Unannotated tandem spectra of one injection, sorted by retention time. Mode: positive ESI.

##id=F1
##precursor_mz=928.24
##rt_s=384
928.26;86%
926.27;10%
895.27;18%
894.29;23%
893.29;11%
892.28;30%
871.28;12%
835.26;33%
834.27;44%
833.27;12%
832.26;100%
760.22;13%
595.10;14%
424.09;14%

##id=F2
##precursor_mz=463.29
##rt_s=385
463.30;100%
461.33;5%
400.66;5%
391.57;6%
379.17;5%
325.25;13%
323.23;35%
321.21;9%
208.10;7%
200.13;5%
185.13;5%
168.10;15%
153.10;6%
136.08;7%

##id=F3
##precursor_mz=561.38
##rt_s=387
561.40;100%
526.28;9%
502.44;8%
487.72;9%
483.16;9%
403.12;8%
356.91;8%
354.88;8%
324.84;8%
312.87;8%
289.93;8%
278.90;8%
266.49;9%
239.13;8%

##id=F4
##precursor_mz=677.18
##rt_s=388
677.19;77%
675.18;41%
439.14;12%
423.12;11%
377.10;12%
338.89;14%
223.05;32%
222.07;23%
217.10;20%
215.08;28%
198.06;44%
196.07;16%
195.06;100%
180.05;37%

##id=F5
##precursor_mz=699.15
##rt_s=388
699.17;100%
697.45;43%
697.17;98%
665.21;13%
664.20;24%
664.19;27%
663.19;32%
662.20;16%
661.18;45%
619.21;22%
618.20;25%
617.20;41%
419.11;18%
415.12;32%

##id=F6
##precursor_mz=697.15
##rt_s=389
697.45;16%
697.17;100%
665.19;11%
664.18;15%
663.18;35%
662.20;40%
661.19;76%
619.20;17%
618.20;20%
617.20;70%
459.11;10%
447.11;14%
419.11;11%
415.12;28%

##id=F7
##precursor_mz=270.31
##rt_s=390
270.53;6%
270.32;100%
247.12;5%
238.63;10%
231.63;9%
230.62;5%
229.63;12%
208.63;7%
179.60;5%
168.10;7%
141.13;7%
127.09;5%
126.95;6%
53.19;5%

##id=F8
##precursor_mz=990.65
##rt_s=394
532.35;12%
531.35;38%
530.34;100%
484.31;6%
483.32;15%
481.30;8%
446.99;4%
272.16;4%

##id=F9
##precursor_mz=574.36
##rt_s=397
574.37;100%
571.36;8%
571.19;7%
525.67;8%
513.22;8%
467.50;8%
459.29;10%
457.70;7%
428.27;7%
404.99;9%
382.28;8%
353.82;8%
307.16;7%
292.19;7%

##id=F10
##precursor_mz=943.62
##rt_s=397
943.99;18%
873.22;9%
873.13;7%
872.22;6%
868.74;7%
765.80;6%
485.33;14%
484.33;34%
483.32;100%
482.31;20%
482.17;7%
481.30;56%
475.06;6%
343.22;8%

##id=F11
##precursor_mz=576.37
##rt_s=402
576.39;100%
574.38;12%
544.36;16%
544.27;9%
489.54;8%
461.50;8%
458.28;11%
428.33;11%
428.28;46%
349.22;14%
348.21;9%
306.20;14%
168.10;10%
125.14;10%

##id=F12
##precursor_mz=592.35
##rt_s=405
592.36;100%
591.96;7%
516.21;6%
465.15;9%
458.58;7%
442.01;6%
387.62;5%
325.15;6%
229.09;6%
224.17;7%
211.07;6%
210.15;10%
167.04;6%
154.09;6%

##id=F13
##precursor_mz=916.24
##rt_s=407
916.27;100%
882.29;44%
881.29;72%
880.29;49%
823.26;57%
822.27;46%
821.26;47%
789.99;40%
552.11;67%
551.09;41%
482.15;37%
481.17;62%
422.12;65%
421.14;69%

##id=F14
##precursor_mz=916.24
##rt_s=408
916.26;100%
882.29;30%
881.28;42%
880.29;39%
821.25;30%
820.27;47%
790.02;55%
677.96;40%
482.16;26%
481.16;44%
423.12;28%
422.12;43%
421.14;63%
352.17;30%

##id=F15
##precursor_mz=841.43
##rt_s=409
841.46;100%
785.32;10%
784.34;13%
784.30;10%
783.34;45%
765.44;13%
724.77;8%
722.43;8%
721.41;13%
441.15;11%
439.23;9%
425.21;12%
417.23;10%
120.49;9%

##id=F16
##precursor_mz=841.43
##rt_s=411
841.45;100%
839.57;7%
839.29;3%
783.34;7%
764.41;6%
722.42;3%
667.37;3%
654.70;3%
440.23;4%
439.23;8%
439.15;4%
425.22;8%
275.12;3%
251.12;3%

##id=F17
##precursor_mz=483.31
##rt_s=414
483.32;100%
481.38;10%
481.30;44%
463.22;10%
441.29;10%
398.03;12%
347.23;22%
345.21;10%
342.92;10%
314.61;11%
311.12;13%
288.92;11%
179.01;12%
158.96;11%

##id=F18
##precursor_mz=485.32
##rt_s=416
485.33;100%
483.43;7%
483.32;42%
482.84;7%
482.80;10%
482.30;16%
464.33;7%
430.08;8%
429.23;7%
420.32;7%
411.60;7%
403.91;6%
345.21;9%
203.09;7%

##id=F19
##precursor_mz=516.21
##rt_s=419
516.22;31%
482.24;11%
481.25;33%
480.25;100%
475.05;10%
471.17;8%
467.24;9%
454.21;9%
426.11;9%
400.24;11%
398.25;37%
384.24;9%
342.89;9%
52.71;8%

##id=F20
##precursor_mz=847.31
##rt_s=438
847.33;100%
845.33;69%
803.33;9%
786.33;26%
785.33;76%
784.33;21%
783.33;43%
766.41;14%
765.40;20%
723.39;10%
722.42;10%
721.41;22%
703.40;9%
403.20;19%

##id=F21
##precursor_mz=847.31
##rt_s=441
847.33;100%
845.33;42%
787.33;8%
786.33;17%
785.32;22%
784.34;19%
783.32;35%
766.41;9%
765.40;12%
723.42;7%
723.39;8%
722.42;12%
403.20;10%
385.18;7%

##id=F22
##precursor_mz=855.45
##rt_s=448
855.47;100%
853.05;9%
817.31;10%
718.41;10%
709.80;10%
653.34;9%
623.84;11%
618.78;9%
583.79;11%
489.22;9%
439.23;24%
302.14;9%
243.18;9%
158.96;10%

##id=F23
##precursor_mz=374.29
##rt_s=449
374.30;100%
374.25;11%
371.27;6%
342.95;7%
321.14;7%
309.04;7%
299.15;7%
295.16;8%
294.89;6%
279.22;6%
265.40;6%
245.81;9%
158.94;6%
87.26;6%

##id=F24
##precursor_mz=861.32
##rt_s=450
861.34;48%
859.34;50%
858.48;59%
857.48;100%
856.47;22%
799.34;47%
797.35;57%
779.42;21%
735.43;28%
441.24;20%
440.23;13%
439.24;21%
404.20;14%
403.20;24%

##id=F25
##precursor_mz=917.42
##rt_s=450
917.44;34%
871.43;8%
855.58;11%
855.47;100%
813.68;9%
789.96;9%
677.98;8%
545.28;9%
475.24;8%
473.21;14%
455.19;60%
439.23;12%
66.55;9%
58.67;8%

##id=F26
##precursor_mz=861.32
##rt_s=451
861.34;100%
859.34;64%
858.48;44%
857.47;98%
856.46;29%
800.36;25%
799.34;65%
797.35;53%
780.41;27%
779.41;43%
738.40;24%
735.42;46%
439.23;34%
403.19;22%

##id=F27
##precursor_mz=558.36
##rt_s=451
558.46;3%
558.38;100%
517.32;3%
512.85;4%
460.31;6%
443.29;3%
442.29;16%
428.28;4%
397.25;3%
384.30;3%
332.60;3%
292.85;3%
220.93;3%
107.09;3%

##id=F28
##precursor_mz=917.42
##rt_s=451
917.45;40%
915.42;17%
889.34;15%
875.30;15%
856.48;18%
855.47;100%
790.00;23%
677.98;37%
558.37;15%
439.22;17%
358.87;15%
253.07;29%
226.96;14%
199.03;15%

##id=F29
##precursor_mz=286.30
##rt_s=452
286.31;100%
286.20;9%
284.32;7%
239.14;7%
238.64;17%
237.95;7%
229.97;8%
229.63;10%
172.59;11%
157.57;9%
134.00;9%
116.10;8%
113.14;8%
77.00;8%

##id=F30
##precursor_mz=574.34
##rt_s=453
574.35;100%
574.26;6%
506.78;10%
501.27;7%
416.84;6%
415.90;6%
370.91;6%
366.35;7%
363.15;6%
354.72;6%
324.83;6%
188.98;7%
101.04;7%
99.88;7%

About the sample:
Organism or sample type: Cyanobacteria
Instrument: maXis
Preparation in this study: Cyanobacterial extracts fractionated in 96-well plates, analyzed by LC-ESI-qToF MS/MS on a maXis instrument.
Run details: method: LC-ESI-qToF MS/MS, maXis
Title: Cyanobacteria
MassIVE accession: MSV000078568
